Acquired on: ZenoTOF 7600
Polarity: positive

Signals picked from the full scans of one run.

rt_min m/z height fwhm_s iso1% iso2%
4.21 1474.783 6.8e3 4 - -
4.21 1667.423 6.6e3 10 - -
4.21 1296.675 6.2e3 3 - -
4.21 1658.652 6.1e3 10 - -
4.21 1680.203 5.4e3 5 - -
4.21 1500.681 5.1e3 9 - -
4.21 1658.541 4.9e3 9 - -
4.21 1517.286 4.5e3 3 - -
4.21 1669.314 4.3e3 5 - -
4.21 1675.883 3.9e3 4 - -
4.23 1147.220 4.4e5 7 - -
4.23 1491.186 2.9e5 8 - -
4.23 1159.840 2.0e5 7 - -
4.23 1147.529 1.4e5 8 5 -
4.23 1370.720 6.7e4 8 - -
4.23 994.258 5.9e4 8 - -
4.23 1863.732 5.4e4 4 - -
4.23 1184.387 4.8e4 4 - -
4.23 1384.906 4.2e4 5 - -
4.23 1539.602 4.1e4 4 - -
4.23 1523.597 3.3e4 8 - -
4.23 1004.864 3.3e4 4 - -
4.23 1523.798 2.6e4 9 - -
4.23 1172.383 2.6e4 9 - -
4.23 1241.985 2.1e4 3 - -
4.23 1399.913 2.1e4 4 - -
4.23 993.925 1.8e4 3 - -
4.23 1710.893 1.6e4 8 - -
4.23 1691.994 1.5e4 5 323 -
4.23 1400.005 1.4e4 5 - -
4.23 1667.534 1.3e4 4 - -
4.23 1158.995 9.9e3 4 - -
4.23 1229.151 9.7e3 4 - -
4.23 1658.316 8.3e3 6 - -
4.23 1667.311 8.0e3 9 - -
4.23 1364.527 7.1e3 7 - -
4.23 1500.878 6.9e3 8 - -
4.23 1500.780 6.3e3 9 - -
4.23 1675.991 6.0e3 9 - -
4.23 1662.087 5.6e3 5 238 -
4.23 1360.434 5.5e3 5 - -
4.23 1229.235 5.3e3 8 - -
4.23 1360.527 3.9e3 9 - -
4.24 1360.708 1.3e4 5 - -
4.24 1134.601 8.3e3 3 - -
4.24 1134.681 8.3e3 3 - -
4.24 1496.778 7.0e3 8 - -
4.24 1364.436 6.0e3 7 - -
4.24 1244.154 4.7e3 7 132 -
4.24 1252.316 3.9e3 7 - -
4.25 1283.588 1.1e4 8 - -
4.25 1662.531 1.0e4 9 - -
4.25 1496.080 8.5e3 9 - -
4.25 1680.759 6.2e3 9 - -
4.25 1251.066 5.7e3 6 - -
4.26 1680.538 5.8e3 9 - -
4.27 1371.274 1.6e4 3 - -
4.27 1711.005 1.3e4 9 - -
4.27 1667.645 9.9e3 9 - -
4.27 1662.646 7.7e3 9 - -
4.27 1077.497 7.2e3 11 - -
4.27 1685.537 6.0e3 9 - -
4.27 1663.198 5.5e3 7 - -
4.27 1685.875 5.3e3 10 - -
4.28 1491.587 9.9e4 8 - -
4.28 1657.208 6.6e4 9 - -
4.28 1077.209 5.1e4 9 - -
4.28 1675.214 4.9e4 10 - -
4.28 1256.828 2.9e4 8 - -
4.28 1147.837 2.6e4 5 - -
4.28 1370.994 2.1e4 7 - -
4.28 1088.642 1.6e4 5 - -
4.28 1172.614 1.5e4 3 - -
4.28 1675.546 1.4e4 10 - -
4.28 1088.715 1.2e4 9 - -
4.28 1077.568 1.1e4 2 - -
4.28 1711.226 1.1e4 7 - -
4.28 1172.539 1.0e4 4 - -
4.28 1524.100 8.6e3 4 - -
4.28 1501.281 8.4e3 3 - -
4.28 1496.380 7.7e3 8 - -
4.28 1088.786 7.4e3 5 - -
4.28 1864.362 6.7e3 7 - -
4.28 1385.636 6.4e3 4 - -
4.28 1667.979 5.9e3 12 - -
4.28 1658.875 5.6e3 7 - -
4.28 1364.706 5.2e3 5 - -
4.28 1496.578 5.1e3 9 - -
4.28 1685.984 5.1e3 11 - -
4.28 1088.857 5.1e3 7 - -
4.28 1496.179 4.8e3 9 116 -
4.28 1686.099 4.6e3 9 - -
4.28 1496.878 4.6e3 9 - -
4.28 1497.081 4.1e3 6 - -
4.28 1524.198 3.9e3 6 - -
4.28 1681.089 3.9e3 7 - -
4.28 1496.980 3.9e3 4 - -
4.28 1512.886 3.6e3 6 - -
4.28 1517.487 3.5e3 7 - -
4.29 1065.562 1.1e5 9 - -
